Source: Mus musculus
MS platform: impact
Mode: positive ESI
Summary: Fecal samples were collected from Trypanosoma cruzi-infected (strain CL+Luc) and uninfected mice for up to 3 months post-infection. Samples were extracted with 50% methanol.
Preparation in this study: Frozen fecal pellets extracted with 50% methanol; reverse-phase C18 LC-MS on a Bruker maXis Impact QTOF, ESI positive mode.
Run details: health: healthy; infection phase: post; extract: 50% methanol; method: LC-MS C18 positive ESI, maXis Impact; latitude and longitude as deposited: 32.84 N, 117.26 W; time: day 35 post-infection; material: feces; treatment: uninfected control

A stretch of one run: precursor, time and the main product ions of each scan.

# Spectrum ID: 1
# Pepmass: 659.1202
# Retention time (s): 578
653.4123[377]; 621.4194[554]; 595.3674[238];
563.3780[485]; 541.3452[233]; 512.3218[276];
505.3370[656]; 483.3076[306]; 454.2866[292];
447.2964[813]; 425.2647[308]; 421.2409[299];
396.2438[269]; 389.2520[681]; 380.2481[316];
371.2416[242]; 363.2013[328]; 313.2017[280];
305.1579[267]; 233.1790[274]; 175.1377[682];
157.1265[271]; 133.0904[388]; 117.0958[999];
115.0798[386]; 99.0858[295]; 89.0653[334];
87.0494[289]

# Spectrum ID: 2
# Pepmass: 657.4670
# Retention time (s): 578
655.4119[294]; 654.4314[748]; 654.0984[574];
653.4124[431]; 621.4185[485]; 595.3691[279];
563.3752[445]; 541.3503[310]; 512.3278[264];
505.3364[718]; 454.2841[378]; 447.2955[839];
425.2683[256]; 396.2438[299]; 389.2546[686];
371.2417[277]; 363.1991[306]; 331.2114[358];
313.2008[385]; 233.1786[409]; 175.1359[744];
157.1267[430]; 133.0907[430]; 117.0954[999];
115.0807[463]; 99.0844[397]; 89.0648[260];
87.0493[325]

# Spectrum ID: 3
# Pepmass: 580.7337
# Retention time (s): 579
577.3718[248]; 564.3821[302]; 563.3766[539];
535.3497[550]; 505.3343[806]; 477.3070[391];
447.2950[999]; 445.2786[250]; 438.2909[248];
419.2623[687]; 409.7721[285]; 389.2540[730];
371.2398[350]; 361.2272[335]; 331.2153[519];
313.2021[495]; 186.1263[245]; 175.1376[689];
157.1269[524]; 117.0966[706]; 115.0790[504]

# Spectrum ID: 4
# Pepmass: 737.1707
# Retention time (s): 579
735.4507[483]; 725.4725[362]; 695.4543[389];
683.4434[372]; 683.1140[474]; 682.7777[403];
637.4116[397]; 621.4177[341]; 593.3887[421];
579.3723[383]; 563.3798[430]; 535.3462[410];
505.3307[337]; 476.2980[356]; 454.2822[383];
447.2877[605]; 389.2425[401]; 305.1592[341];
233.1777[497]; 177.1158[482]; 175.1368[918];
157.1254[775]; 144.0829[423]; 133.0909[999];
117.0948[900]; 115.0806[576]; 108.0903[364];
99.0858[749]

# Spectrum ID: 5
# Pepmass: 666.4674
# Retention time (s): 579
664.4363[301]; 664.0978[535]; 663.7698[638];
663.4309[862]; 644.7686[440]; 644.4321[825];
644.0970[711]; 639.3888[261]; 621.4148[569];
581.3489[277]; 563.3732[571]; 523.3101[273];
505.3297[786]; 476.2932[324]; 447.2943[999];
418.2560[310]; 407.2250[377]; 389.2485[522];
349.1850[385]; 313.2025[382]; 233.1778[317];
175.1370[601]; 157.1258[473]; 133.0907[542];
117.0965[949]; 115.0801[382]; 99.0854[426];
87.0493[364]

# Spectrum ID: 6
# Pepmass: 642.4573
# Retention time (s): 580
640.4142[230]; 640.0963[189]; 639.7574[240];
639.6724[274]; 639.4209[999]; 639.1661[549];
639.0872[190]; 638.9146[306]; 621.4223[262];
609.3826[200]; 563.3745[238]; 519.3307[169];
505.3370[421]; 461.2946[180]; 447.2924[369];
403.2516[201]; 389.2536[376]; 377.2137[192];
371.2440[167]; 313.2019[197]; 233.1795[228];
175.1368[370]; 157.1260[279]; 133.0902[198];
117.0952[485]; 115.0802[206]; 99.0853[223];
87.0506[170]

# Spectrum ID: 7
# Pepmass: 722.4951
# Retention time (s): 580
719.7964[288]; 719.4597[439]; 711.4561[326];
668.4323[396]; 668.1119[353]; 651.4296[314];
593.3889[296]; 563.3661[311]; 512.3307[348];
505.3295[482]; 461.2929[298]; 447.2872[343];
432.2710[357]; 419.2613[368]; 405.2453[342];
403.2545[353]; 377.2186[314]; 363.2027[334];
233.1805[415]; 177.1153[501]; 175.1364[795];
157.1266[483]; 133.0902[755]; 117.0949[999];
115.0801[383]; 99.0860[807]; 89.0649[423];
87.0492[466]

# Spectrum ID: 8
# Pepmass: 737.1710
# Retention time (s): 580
735.4568[349]; 683.4464[268]; 683.1158[307];
682.7819[323]; 679.4559[290]; 665.4417[248];
621.4155[441]; 563.3728[352]; 505.3356[474];
491.3180[256]; 447.2910[563]; 433.2687[307];
393.2118[251]; 389.2479[309]; 233.1796[333];
188.1070[246]; 186.1271[267]; 177.1169[464];
175.1370[652]; 166.0944[318]; 157.1270[338];
144.0831[252]; 133.0905[434]; 117.0960[999];
115.0796[482]; 99.0857[470]; 89.0656[361];
87.0504[310]

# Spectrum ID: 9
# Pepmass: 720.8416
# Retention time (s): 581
718.4827[619]; 718.2338[490]; 718.1439[630];
717.9845[468]; 717.8106[720]; 717.4764[934];
717.1332[342]; 681.4380[255]; 668.4340[274];
668.1031[274]; 651.4321[272]; 637.4175[281];
621.4136[284]; 579.3657[273]; 505.3219[347];
477.3026[252]; 418.2608[266]; 389.2433[323];
233.1779[463]; 177.1167[282]; 175.1357[557];
157.1263[476]; 133.0902[499]; 117.0960[999];
115.0795[436]; 99.0853[498]; 89.0653[363];
87.0497[413]

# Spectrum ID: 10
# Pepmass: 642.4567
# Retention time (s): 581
640.0923[263]; 639.7607[361]; 639.4211[999];
639.1646[481]; 639.0906[915]; 621.4161[548];
609.3858[330]; 563.3777[504]; 551.3428[342];
519.3378[334]; 505.3379[669]; 490.3128[360];
461.2922[369]; 447.2951[832]; 435.2583[322];
432.2729[306]; 403.2495[278]; 389.2535[639];
377.2169[278]; 374.2330[303]; 371.2422[347];
313.2032[275]; 175.1375[483]; 157.1270[379];
133.0905[275]; 117.0957[791]; 115.0808[271];
89.0650[283]

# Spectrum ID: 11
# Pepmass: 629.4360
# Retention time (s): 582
627.9095[999]; 626.9280[389]; 626.6740[526];
626.4262[409]; 623.4008[340]; 621.4208[395];
563.3760[591]; 507.3160[254]; 505.3343[591];
468.3032[311]; 449.2750[289]; 447.2938[841];
439.2816[262]; 438.2873[263]; 410.2580[332];
391.2334[291]; 389.2513[621]; 371.2421[279];
331.2130[293]; 233.1790[419]; 175.1377[607];
157.1252[411]; 133.0897[397]; 117.0956[782];
115.0798[343]; 108.0904[267]; 99.0857[250];
87.0504[313]

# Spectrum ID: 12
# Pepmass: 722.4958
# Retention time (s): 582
719.4590[343]; 695.4634[348]; 679.4588[363];
668.4433[536]; 667.4322[386]; 637.4131[377];
621.4184[405]; 607.3935[327]; 563.3790[482];
549.3550[496]; 505.3304[467]; 491.3150[436];
490.3068[327]; 462.2858[327]; 447.2959[560];
433.2699[413]; 419.2620[396]; 389.2503[489];
233.1781[362]; 177.1174[425]; 175.1373[964];
157.1275[672]; 133.0903[782]; 117.0956[999];
115.0805[492]; 99.0862[709]; 89.0657[357];
87.0493[519]

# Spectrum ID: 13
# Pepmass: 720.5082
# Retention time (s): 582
718.4783[330]; 718.2349[241]; 718.1431[266];
717.8069[384]; 717.4731[956]; 717.1381[999];
716.8034[412]; 679.4584[130]; 668.4389[151];
621.4187[155]; 607.3962[140]; 563.3780[188];
549.3502[152]; 505.3368[215]; 491.3196[146];
447.2948[211]; 433.2730[140]; 389.2527[136];
233.1793[245]; 177.1179[169]; 175.1377[366];
157.1266[266]; 133.0903[308]; 117.0960[602];
115.0799[180]; 99.0842[233]; 89.0653[229];
87.0500[194]

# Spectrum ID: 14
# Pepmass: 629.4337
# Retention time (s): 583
627.9100[657]; 626.9242[403]; 626.6738[563];
626.4229[428]; 623.3989[484]; 621.4196[502];
565.3563[438]; 563.3765[757]; 507.3159[372];
505.3360[976]; 497.3239[324]; 468.3002[394];
449.2765[431]; 447.2951[999]; 439.2788[459];
438.2889[340]; 410.2601[560]; 409.2699[392];
391.2321[352]; 389.2534[989]; 380.2485[366];
331.2146[386]; 233.1788[440]; 175.1378[733];
157.1265[427]; 117.0957[935]; 89.0658[358];
87.0495[335]

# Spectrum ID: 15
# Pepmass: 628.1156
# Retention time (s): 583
626.4250[421]; 625.4220[269]; 625.0850[361];
624.7488[411]; 623.3994[419]; 621.4191[576];
565.3647[272]; 563.3768[556]; 505.3352[566];
497.3243[372]; 468.3049[314]; 449.2738[290];
447.2953[950]; 439.2839[370]; 410.2623[275];
409.2689[323]; 391.2321[351]; 389.2531[876];
381.2414[294]; 371.2426[285]; 313.2033[290];
233.1793[395]; 186.1276[308]; 175.1374[501];
157.1264[350]; 117.0956[999]; 115.0789[290];
99.0852[298]

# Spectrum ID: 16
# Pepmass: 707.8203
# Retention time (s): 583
705.4473[359]; 654.4258[315]; 653.4244[485];
651.4296[349]; 621.4188[438]; 593.3859[361];
563.3693[497]; 535.3472[322]; 519.3296[304];
505.3304[569]; 491.3206[301]; 483.3087[298];
477.3022[309]; 475.3117[313]; 447.2903[756];
446.2870[308]; 405.2517[305]; 389.2553[439];
349.1869[327]; 177.1164[522]; 175.1364[839];
157.1271[822]; 133.0902[803]; 117.0961[999];
115.0802[480]; 99.0855[779]; 89.0648[565];
87.0488[397]

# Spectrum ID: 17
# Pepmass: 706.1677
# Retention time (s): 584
703.8004[261]; 703.4675[292]; 703.1332[884];
702.7998[999]; 702.4638[449]; 679.4604[271];
653.4286[278]; 621.4260[208]; 563.3779[270];
549.3642[212]; 505.3323[336]; 491.3239[246];
447.2929[493]; 440.2700[290]; 419.2654[209];
405.2444[228]; 393.2132[208]; 389.2454[228];
233.1784[249]; 177.1175[266]; 175.1366[649];
157.1270[348]; 133.0917[499]; 117.0959[761];
115.0804[507]; 99.0856[390]; 89.0650[352];
87.0496[311]

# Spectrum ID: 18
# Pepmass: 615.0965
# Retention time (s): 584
579.3724[312]; 564.3821[230]; 563.3776[661];
505.3351[703]; 504.3303[235]; 475.3123[342];
463.2929[324]; 447.2946[999]; 446.2870[373];
433.2766[239]; 417.2658[470]; 409.2689[319];
405.2476[426]; 389.2522[552]; 351.2268[308];
347.2075[270]; 313.1992[235]; 233.1804[368];
175.1376[587]; 157.1250[359]; 157.1101[313];
133.0896[414]; 117.0963[945]; 115.0803[290];
108.0914[289]; 99.0855[280]; 89.0646[257]

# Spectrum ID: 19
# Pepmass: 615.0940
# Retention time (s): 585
579.3724[304]; 563.3781[690]; 521.3307[391];
506.3375[323]; 505.3376[837]; 504.3289[290];
475.3065[383]; 448.2977[282]; 447.2949[869];
446.2865[363]; 417.2681[322]; 405.2488[526];
389.2533[785]; 388.2459[298]; 371.2430[415];
359.2236[296]; 347.2058[309]; 331.2108[317];
313.2021[429]; 233.1793[354]; 186.1274[326];
175.1379[946]; 133.0896[415]; 117.0958[999];
115.0799[332]; 99.0854[503]; 89.0659[282];
87.0498[428]

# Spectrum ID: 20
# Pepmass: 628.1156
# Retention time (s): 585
626.4229[503]; 625.4118[304]; 625.0813[490];
624.7486[926]; 624.4096[457]; 623.3965[392];
621.4163[499]; 563.3768[555]; 505.3351[656];
497.3220[277]; 468.2984[320]; 449.2752[286];
447.2950[999]; 439.2809[294]; 438.2902[216];
410.2603[374]; 409.2660[276]; 391.2319[231];
389.2537[637]; 380.2485[248]; 333.1899[222];
313.2009[273]; 177.1169[242]; 175.1371[428];
157.1257[275]; 133.0897[240]; 117.0957[721];
115.0806[228]

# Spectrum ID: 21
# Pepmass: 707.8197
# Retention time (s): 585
683.4195[376]; 679.4564[625]; 625.3791[321];
621.4163[623]; 614.3959[331]; 585.3685[247];
563.3774[873]; 527.3309[404]; 505.3343[649];
491.3180[256]; 469.2855[364]; 447.2938[793];
440.2692[468]; 411.2492[307]; 393.2113[413];
389.2505[585]; 382.2262[325]; 313.1993[332];
233.1766[468]; 186.1292[246]; 175.1374[814];
157.1260[367]; 144.0798[267]; 133.0909[442];
117.0961[999]; 115.0808[462]; 99.0851[495];
87.0482[385]

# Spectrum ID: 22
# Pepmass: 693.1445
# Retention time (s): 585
679.4589[434]; 667.4162[287]; 651.4316[349];
638.7534[321]; 621.4138[377]; 593.3856[305];
579.3703[325]; 563.3725[451]; 535.3468[384];
505.3342[568]; 477.3027[400]; 461.2908[343];
447.2930[642]; 433.2791[295]; 395.2534[301];
389.2545[397]; 233.1779[452]; 177.1169[453];
175.1371[668]; 157.1265[372]; 133.0900[620];
117.0961[999]; 115.0795[483]; 108.0902[428];
99.0847[433]; 89.0654[465]; 87.0491[362];
81.0365[312]

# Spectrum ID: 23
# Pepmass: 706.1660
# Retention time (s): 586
703.4705[454]; 703.1315[919]; 702.7999[999];
702.4620[822]; 683.4218[313]; 679.4578[369];
625.3796[226]; 621.4144[418]; 563.3785[483];
556.3524[307]; 505.3313[495]; 498.3169[245];
469.2947[293]; 447.2900[697]; 440.2696[232];
433.2801[227]; 411.2504[227]; 393.2117[227];
389.2524[479]; 382.2283[212]; 331.2129[199];
233.1786[327]; 175.1369[600]; 157.1266[270];
133.0904[445]; 117.0952[651]; 115.0805[230];
99.0854[236]

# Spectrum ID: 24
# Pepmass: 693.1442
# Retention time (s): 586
679.4564[483]; 665.4468[342]; 653.4210[355];
639.4036[371]; 621.4161[586]; 563.3712[828];
505.3316[630]; 491.3198[369]; 447.2903[907];
433.2758[332]; 418.2555[279]; 409.2631[311];
389.2482[755]; 371.2451[292]; 349.1864[314];
331.2112[351]; 233.1788[386]; 177.1155[389];
175.1366[678]; 157.1274[433]; 133.0906[738];
117.0958[999]; 115.0799[568]; 99.0861[440];
89.0650[424]; 87.0494[317]

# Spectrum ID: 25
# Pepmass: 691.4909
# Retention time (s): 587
688.7940[448]; 688.4545[711]; 688.1213[950];
687.7888[542]; 680.4615[323]; 679.4595[341];
639.3942[264]; 621.4230[501]; 563.3753[684];
534.3412[227]; 505.3341[739]; 447.2927[639];
438.2929[222]; 418.2582[269]; 407.2262[320];
389.2520[518]; 349.1848[306]; 233.1783[477];
186.1279[239]; 177.1175[364]; 175.1369[896];
157.1266[404]; 133.0907[428]; 117.0960[999];
115.0797[283]; 99.0860[458]; 89.0655[353];
87.0499[347]

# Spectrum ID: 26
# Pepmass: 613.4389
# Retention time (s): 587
611.3916[380]; 610.0742[303]; 579.3738[437];
563.3762[602]; 521.3295[334]; 505.3370[905];
504.3294[366]; 475.3081[311]; 463.2902[630];
448.2973[282]; 447.2953[999]; 446.2878[306];
417.2698[349]; 405.2492[428]; 389.2535[976];
388.2445[473]; 380.2498[392]; 371.2389[416];
347.2089[322]; 331.2121[393]; 313.2020[327];
233.1796[286]; 186.1293[325]; 175.1375[599];
157.1255[381]; 133.0908[392]; 117.0961[907];
99.0863[319]

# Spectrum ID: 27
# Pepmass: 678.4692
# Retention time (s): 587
676.9603[132]; 676.4499[332]; 676.1937[148];
675.9464[668]; 675.6932[254]; 675.4470[999];
637.4129[125]; 621.4213[151]; 563.3719[149];
505.3356[170]; 491.3147[129]; 483.3087[128];
453.2928[131]; 449.2744[126]; 447.2954[151];
419.2639[149]; 405.2494[138]; 391.2337[127];
389.2513[145]; 233.1786[150]; 177.1167[139];
175.1385[364]; 157.1271[178]; 133.0917[203];
117.0960[348]; 115.0798[170]; 108.0921[121];
99.0853[192]

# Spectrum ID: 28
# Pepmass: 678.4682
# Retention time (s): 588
676.4514[303]; 675.9489[716]; 675.6912[258];
675.4476[999]; 653.4045[177]; 621.4180[297];
607.4042[198]; 563.3770[271]; 512.3293[191];
505.3380[325]; 491.3188[168]; 483.3067[162];
454.2877[259]; 447.2948[400]; 433.2788[195];
425.2653[160]; 389.2538[365]; 313.2019[188];
233.1792[267]; 177.1180[242]; 175.1380[378];
157.1258[241]; 133.0895[233]; 117.0956[603];
115.0798[208]; 99.0856[303]; 87.0494[207];
81.0379[177]

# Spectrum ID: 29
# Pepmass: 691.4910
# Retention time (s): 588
688.7928[370]; 688.4572[728]; 688.1239[999];
687.7870[685]; 680.4625[183]; 679.4602[417];
639.3944[278]; 621.4174[428]; 581.3549[184];
563.3744[542]; 534.3432[271]; 505.3314[655];
476.3018[245]; 447.2889[672]; 418.2554[195];
407.2293[181]; 389.2524[581]; 380.2482[210];
349.1875[398]; 331.2091[189]; 313.2017[214];
233.1801[249]; 177.1164[210]; 175.1376[403];
157.1275[239]; 133.0917[258]; 117.0963[784];
115.0804[255]

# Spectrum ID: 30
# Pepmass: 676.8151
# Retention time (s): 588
674.7098[347]; 674.4568[999]; 674.2089[837];
674.1154[442]; 673.9569[683]; 673.7830[626];
673.4482[782]; 673.1080[336]; 653.4062[365];
637.4129[292]; 621.4178[526]; 595.3677[292];
563.3767[510]; 505.3359[392]; 454.2852[310];
447.2950[660]; 425.2669[273]; 389.2521[521];
313.2010[277]; 233.1792[387]; 177.1169[285];
175.1371[708]; 157.1263[457]; 133.0903[440];
117.0955[904]; 115.0805[287]; 99.0857[323];
87.0497[305]

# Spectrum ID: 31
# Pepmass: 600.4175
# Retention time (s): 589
593.3888[402]; 563.3768[470]; 535.3512[241];
511.3354[233]; 505.3314[645]; 482.3206[329];
477.3040[453]; 453.7967[233]; 453.2996[537];
447.2950[999]; 438.2904[307]; 429.2863[233];
424.2776[466]; 419.2642[452]; 409.2715[341];
389.2530[739]; 380.2501[251]; 366.2360[229];
361.2210[366]; 331.2147[335]; 313.1986[281];
233.1771[304]; 186.1300[271]; 175.1384[480];
117.0958[615]; 115.0807[257]; 99.0848[259];
87.0496[237]

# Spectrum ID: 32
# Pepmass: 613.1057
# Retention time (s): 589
611.3904[448]; 610.4131[451]; 610.0759[951];
609.7347[999]; 563.3780[540]; 521.3337[352];
506.3413[335]; 505.3361[704]; 463.2881[289];
447.2926[917]; 446.2867[358]; 438.2873[233];
417.2679[387]; 409.2686[333]; 405.2474[391];
389.2534[849]; 388.2471[398]; 371.2437[294];
331.2119[248]; 313.2025[374]; 233.1794[330];
186.1306[261]; 175.1375[558]; 157.1276[340];
157.1104[239]; 117.0954[853]; 99.0843[389];
87.0492[280]

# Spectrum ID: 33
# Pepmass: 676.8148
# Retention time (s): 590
674.7090[402]; 674.4557[895]; 674.2055[744];
673.9548[591]; 673.7808[709]; 673.4487[999];
673.1086[484]; 653.4077[354]; 621.4168[581];
595.3679[338]; 563.3790[715]; 541.3501[376];
512.3271[311]; 505.3355[625]; 483.3064[348];
454.2850[306]; 447.2936[958]; 425.2671[324];
421.2424[285]; 389.2540[773]; 363.2013[325];
233.1786[282]; 175.1368[800]; 157.1254[335];
117.0960[863]; 115.0802[331]; 99.0859[489];
87.0496[288]

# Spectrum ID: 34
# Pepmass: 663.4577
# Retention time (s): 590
621.4211[456]; 579.3723[337]; 563.3767[473];
549.3611[271]; 519.3367[313]; 505.3371[462];
461.2975[368]; 448.2989[276]; 447.2955[726];
433.2808[324]; 432.2702[304]; 419.2647[335];
409.2644[300]; 403.2488[275]; 389.2528[833];
388.2483[355]; 377.2176[279]; 375.2358[280];
233.1797[510]; 177.1175[291]; 175.1370[678];
157.1256[495]; 133.0910[478]; 117.0957[999];
115.0795[423]; 108.0910[345]; 99.0856[388];
87.0483[279]

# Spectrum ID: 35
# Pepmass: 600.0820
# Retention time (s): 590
593.3889[521]; 563.3745[684]; 535.3499[351];
511.3369[360]; 505.3350[686]; 482.3200[353];
477.3040[405]; 467.3087[227]; 453.2962[317];
447.2956[999]; 424.2718[382]; 419.2633[474];
409.2702[265]; 395.2531[356]; 389.2527[638];
371.2417[292]; 366.2361[242]; 361.2217[311];
331.2122[257]; 313.2016[380]; 186.1285[332];
175.1378[340]; 157.1267[276]; 117.0955[590];
115.0803[370]; 99.0864[341]

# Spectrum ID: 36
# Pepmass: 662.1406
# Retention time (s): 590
659.4445[449]; 659.1044[557]; 658.7734[702];
621.4186[428]; 563.3762[390]; 519.3350[343];
505.3366[577]; 461.2917[449]; 447.2949[968];
446.2885[288]; 435.2575[264]; 433.2773[401];
432.2725[516]; 409.2706[291]; 403.2514[267];
389.2535[676]; 377.2166[284]; 313.2003[268];
233.1798[462]; 186.1280[289]; 177.1165[275];
175.1372[742]; 157.1261[300]; 133.0910[364];
117.0957[999]; 115.0794[467]; 99.0865[461];
87.0500[400]

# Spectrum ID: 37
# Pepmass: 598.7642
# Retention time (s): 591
596.9200[288]; 595.3965[810]; 594.3898[311];
593.3887[514]; 563.3759[438]; 535.3452[309];
511.3378[343]; 505.3345[682]; 482.3149[328];
477.3046[407]; 467.3000[284]; 453.2938[482];
448.3024[287]; 447.2951[999]; 424.7765[276];
419.2622[516]; 409.2688[416]; 395.2565[434];
389.2540[859]; 371.2447[347]; 361.2204[408];
331.2109[272]; 313.2006[436]; 255.1620[268];
233.1789[383]; 175.1370[487]; 157.1275[272];
117.0959[518]

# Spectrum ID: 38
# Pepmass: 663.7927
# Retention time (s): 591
621.4181[545]; 563.3758[653]; 548.3538[346];
519.3348[291]; 505.3343[765]; 490.3146[479];
461.2962[462]; 447.2949[999]; 438.2884[286];
435.2588[391]; 433.2782[326]; 432.7751[293];
432.2713[409]; 403.2519[403]; 389.2537[686];
380.2490[297]; 377.2150[359]; 374.2302[288];
313.2012[315]; 233.1771[341]; 177.1167[357];
175.1369[594]; 157.1260[406]; 133.0904[508];
117.0957[912]; 115.0797[338]; 99.0855[342];
87.0492[347]

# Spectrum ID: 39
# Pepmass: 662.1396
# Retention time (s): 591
659.4429[499]; 659.1062[688]; 658.7725[837];
658.4359[349]; 621.4196[796]; 609.3817[451];
563.3787[670]; 551.3400[350]; 505.3379[902];
490.3122[371]; 461.2946[436]; 447.2946[990];
435.2587[324]; 433.2805[327]; 432.2729[453];
403.2530[358]; 389.2533[695]; 377.2172[359];
374.2305[316]; 313.2010[384]; 233.1790[314];
175.1362[641]; 157.1264[454]; 133.0907[403];
117.0962[999]; 115.0809[345]; 99.0853[384];
89.0656[334]

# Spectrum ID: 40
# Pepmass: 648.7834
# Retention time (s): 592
646.4263[353]; 621.4187[516]; 607.4006[266];
593.3874[307]; 563.3767[617]; 535.3443[365];
507.3140[317]; 505.3339[663]; 491.3178[270];
477.3044[267]; 468.3028[312]; 449.2707[336];
447.2964[999]; 439.2794[441]; 433.2793[277];
419.2640[289]; 410.2598[326]; 391.2325[343];
389.2522[727]; 313.2008[285]; 233.1793[454];
175.1374[791]; 157.1261[401]; 133.0905[377];
117.0956[784]; 115.0799[314]; 99.0849[408];
87.0490[292]

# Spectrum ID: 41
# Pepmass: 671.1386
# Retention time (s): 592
669.4306[441]; 668.7728[246]; 668.0832[290];
653.4092[326]; 649.4377[466]; 649.1052[627];
648.7695[617]; 621.4205[334]; 563.3793[514];
537.3256[313]; 505.3338[658]; 447.2955[872];
438.2880[256]; 425.2679[266]; 421.2444[281];
389.2528[483]; 380.2498[233]; 363.2011[234];
331.2114[237]; 313.2012[333]; 233.1782[261];
175.1375[614]; 157.1254[419]; 133.0903[366];
117.0957[999]; 115.0801[372]; 99.0856[335];
87.0491[383]

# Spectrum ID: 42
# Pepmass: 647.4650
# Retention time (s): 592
644.7635[446]; 644.4299[762]; 644.0982[985];
623.3965[397]; 621.4166[607]; 563.3766[632];
526.3415[330]; 505.3350[558]; 497.3195[307];
491.3235[353]; 468.3016[324]; 447.2946[871];
439.2873[314]; 433.2756[313]; 419.2646[296];
409.2698[349]; 391.2342[340]; 389.2520[722];
381.2403[307]; 333.1913[298]; 313.2022[353];
233.1779[367]; 175.1365[889]; 157.1271[603];
133.0899[328]; 117.0957[999]; 115.0805[443];
89.0658[363]

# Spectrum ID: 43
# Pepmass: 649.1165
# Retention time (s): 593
623.4013[416]; 621.4205[518]; 565.3625[267];
563.3759[461]; 526.3418[297]; 507.3148[268];
505.3356[747]; 497.3201[391]; 468.3032[418];
449.2717[389]; 447.2944[999]; 439.2817[315];
410.2607[340]; 409.2657[412]; 389.2540[854];
381.2368[340]; 380.2481[339]; 371.2444[296];
331.2129[279]; 233.1775[367]; 177.1168[268];
175.1370[592]; 157.1272[399]; 133.0897[360];
117.0951[967]; 115.0798[271]; 99.0853[376];
87.0502[342]

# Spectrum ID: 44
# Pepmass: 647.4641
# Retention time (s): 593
644.7669[387]; 644.4305[626]; 644.0963[504];
623.3998[393]; 621.4211[525]; 565.3590[379];
563.3802[629]; 507.3173[415]; 505.3363[728];
497.3244[381]; 468.8020[295]; 468.3037[436];
449.2751[441]; 447.2929[936]; 439.2787[372];
391.2328[426]; 389.2542[621]; 381.2409[367];
380.2494[378]; 313.2022[324]; 233.1780[462];
186.1283[346]; 177.1172[311]; 175.1377[787];
157.1258[419]; 117.0959[999]; 115.0794[444];
99.0852[495]

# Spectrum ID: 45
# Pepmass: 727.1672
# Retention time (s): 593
725.4682[424]; 709.4724[550]; 673.4456[421];
673.1157[387]; 672.7749[410]; 651.4319[426];
637.4141[378]; 505.3280[390]; 504.3257[387];
468.3056[455]; 454.2896[484]; 447.2853[428];
439.2785[414]; 432.2719[480]; 419.2592[474];
417.2658[377]; 410.2594[635]; 391.2299[392];
381.2399[410]; 233.1773[385]; 177.1167[525];
175.1367[893]; 157.1263[550]; 133.0904[807];
117.0958[999]; 115.0801[454]; 99.0849[757];
87.0498[444]

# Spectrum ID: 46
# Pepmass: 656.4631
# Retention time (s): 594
654.4315[363]; 653.6721[582]; 653.4281[759];
634.7664[297]; 634.4313[559]; 634.0903[341];
621.4206[628]; 563.3751[580]; 505.3366[671];
493.2990[327]; 490.3139[437]; 447.2941[940];
438.2886[299]; 435.2579[368]; 432.2742[369];
389.2527[789]; 380.2482[298]; 377.2181[420];
319.1752[302]; 313.1999[364]; 233.1775[434];
175.1373[778]; 157.1261[421]; 133.0911[513];
117.0956[999]; 115.0798[354]; 99.0850[303];
87.0495[348]

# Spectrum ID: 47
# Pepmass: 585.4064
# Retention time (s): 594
583.8821[288]; 582.8682[271]; 582.3707[304];
564.3812[261]; 563.3749[611]; 550.3700[263];
549.3609[592]; 505.3379[999]; 496.3293[266];
491.3221[736]; 489.3199[416]; 460.3093[390];
447.2933[933]; 433.2759[443]; 431.2857[592];
409.2750[382]; 402.2601[443]; 389.2524[836];
375.2380[577]; 373.2429[343]; 331.2106[346];
313.2046[312]; 244.1714[316]; 186.1267[285];
175.1382[439]; 117.0956[601]

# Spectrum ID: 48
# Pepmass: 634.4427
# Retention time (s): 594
632.4199[298]; 632.1650[551]; 631.9153[793];
631.6613[999]; 631.4131[860]; 621.4177[421];
579.3671[239]; 563.3759[424]; 505.3355[490];
475.3100[254]; 463.2874[286]; 447.2930[720];
446.2899[244]; 417.2659[217]; 409.2699[245];
405.2463[271]; 389.2536[600]; 388.2476[217];
380.2461[208]; 347.2046[203]; 331.2122[218];
313.2004[242]; 233.1772[286]; 175.1372[423];
157.1261[275]; 117.0962[675]; 115.0796[217];
87.0496[262]

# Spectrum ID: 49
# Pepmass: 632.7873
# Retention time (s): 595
629.7521[519]; 629.4208[454]; 621.4191[480];
579.3730[304]; 563.3758[629]; 521.3319[370];
505.3356[769]; 504.3278[399]; 475.3099[291];
463.2887[392]; 448.2983[266]; 447.2944[888];
446.2834[356]; 433.2828[333]; 417.2655[284];
409.2691[427]; 405.2454[449]; 389.2524[768];
388.2445[271]; 313.2002[364]; 233.1777[292];
186.1275[279]; 175.1362[884]; 157.1255[396];
133.0908[403]; 117.0958[999]; 99.0860[299];
87.0501[318]

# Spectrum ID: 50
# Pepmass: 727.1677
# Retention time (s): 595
723.4794[215]; 711.4488[231]; 709.4733[316];
672.7794[236]; 667.4199[211]; 653.4088[223];
621.4209[322]; 563.3751[320]; 505.3273[476];
504.3264[218]; 491.3208[230]; 461.2972[211];
447.2898[515]; 433.2770[219]; 409.2664[223];
389.2487[340]; 373.2365[204]; 233.1778[310];
177.1165[247]; 175.1365[671]; 157.1255[381];
144.0819[311]; 133.0896[419]; 117.0959[999];
115.0799[254]; 99.0851[526]; 89.0643[294];
87.0493[246]

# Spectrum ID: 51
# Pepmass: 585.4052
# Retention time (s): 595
583.8949[503]; 583.3740[328]; 582.8723[439];
582.3683[755]; 563.3754[408]; 549.3595[528];
505.3416[650]; 491.3175[423]; 489.3253[440];
460.8057[275]; 460.3003[581]; 447.2953[909];
433.2772[408]; 431.2800[553]; 389.2538[999];
375.2397[524]; 373.2388[454]; 331.2119[387];
322.2104[307]; 313.2065[476]; 175.1382[606];
157.1298[309]; 117.0960[757]
